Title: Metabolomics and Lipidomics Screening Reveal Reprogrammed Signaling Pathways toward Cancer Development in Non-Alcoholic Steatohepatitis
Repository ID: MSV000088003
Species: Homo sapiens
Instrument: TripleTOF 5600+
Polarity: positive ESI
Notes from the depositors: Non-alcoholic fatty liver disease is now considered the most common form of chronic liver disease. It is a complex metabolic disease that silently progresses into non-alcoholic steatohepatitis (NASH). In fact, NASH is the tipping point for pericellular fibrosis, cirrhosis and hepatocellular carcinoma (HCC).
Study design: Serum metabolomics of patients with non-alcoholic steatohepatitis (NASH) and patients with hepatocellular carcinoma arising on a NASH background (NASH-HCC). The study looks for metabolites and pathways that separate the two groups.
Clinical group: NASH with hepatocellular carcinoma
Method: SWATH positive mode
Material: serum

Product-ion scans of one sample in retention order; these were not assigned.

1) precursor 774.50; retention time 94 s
203.0548 → 100
383.1191 → 74
430.7001 → 66
432.6967 → 63
488.6598 → 54
490.6554 → 53
546.6186 → 49
548.6136 → 70
550.6142 → 60
604.5767 → 63
606.5715 → 65
608.5696 → 71
664.5348 → 52
666.5292 → 64

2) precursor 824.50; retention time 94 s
203.0532 → 100
383.1180 → 66
430.6945 → 28
488.6541 → 35
606.5695 → 26
662.5399 → 31
664.5328 → 45
666.5225 → 37
668.5293 → 31
780.4474 → 32
782.4486 → 42
784.4389 → 31
800.4227 → 27
802.4058 → 35

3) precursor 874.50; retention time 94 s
203.0526 → 100
383.1154 → 65
680.5018 → 33
682.5075 → 55
684.4902 → 32
778.4586 → 41
780.4484 → 64
782.4467 → 80
784.4416 → 52
786.4385 → 30
796.4138 → 32
798.4103 → 59
800.4289 → 40
857.5374 → 28

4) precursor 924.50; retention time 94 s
203.0530 → 100
219.0248 → 22
383.1150 → 94
548.6147 → 23
550.6094 → 26
780.4523 → 22
782.4437 → 28
784.4376 → 26
786.4457 → 24
796.4282 → 31
798.4232 → 46
800.4139 → 31
906.5336 → 19
908.5175 → 19

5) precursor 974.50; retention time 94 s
203.0525 → 80
219.0276 → 20
383.1165 → 100
606.5712 → 18
778.4547 → 22
780.4425 → 36
782.4439 → 47
784.4329 → 37
786.4436 → 22
796.4255 → 35
798.4166 → 38
800.4109 → 36
802.4161 → 21
956.3318 → 17

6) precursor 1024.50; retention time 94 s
203.0531 → 77
219.0286 → 24
383.1185 → 100
778.4645 → 30
780.4472 → 51
782.4447 → 69
784.4387 → 58
786.4410 → 38
796.4138 → 54
798.4173 → 38
800.4199 → 46
1012.2849 → 21
1014.2786 → 21
1016.2850 → 26

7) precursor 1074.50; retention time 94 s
203.0534 → 66
219.0275 → 29
383.1187 → 100
778.4509 → 31
780.4516 → 51
782.4443 → 44
784.4366 → 46
796.4378 → 21
798.4162 → 43
800.4233 → 24
894.5395 → 22
956.3369 → 22
958.3147 → 26
1066.4058 → 21

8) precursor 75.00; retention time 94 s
53.0005 → 4
55.0544 → 3
56.0485 → 2
57.0550 → 3
58.0644 → 47
58.8742 → 2
59.0589 → 76
59.8589 → 2
60.0435 → 100
61.0425 → 21
70.0642 → 12

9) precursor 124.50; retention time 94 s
56.0491 → 9
58.0641 → 84
59.0712 → 30
60.0436 → 76
61.0399 → 8
70.0641 → 100
71.0663 → 9
72.0799 → 10
84.0433 → 25
84.0793 → 9
114.0643 → 12
116.0702 → 16
118.0850 → 94
119.0877 → 14

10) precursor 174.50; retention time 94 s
58.0658 → 12
59.0629 → 23
70.0660 → 22
80.9486 → 16
84.0448 → 9
84.0818 → 9
85.0290 → 21
100.0760 → 9
103.0408 → 11
118.0874 → 100
130.0883 → 9
145.0506 → 14
162.1134 → 51
163.0589 → 13

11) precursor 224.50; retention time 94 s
80.9482 → 12
82.9454 → 7
85.0286 → 4
90.9771 → 7
144.1012 → 44
145.1041 → 6
149.0226 → 8
191.0402 → 9
203.0517 → 100
204.0558 → 21
205.0558 → 6
205.1590 → 17
219.1744 → 6
220.1845 → 5

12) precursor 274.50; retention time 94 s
80.9484 → 84
82.9451 → 30
96.9228 → 11
104.9934 → 16
130.0495 → 7
135.0040 → 9
138.9093 → 10
149.0241 → 78
150.0239 → 9
160.0363 → 16
165.0151 → 17
203.0539 → 100
204.0557 → 15
225.0368 → 23
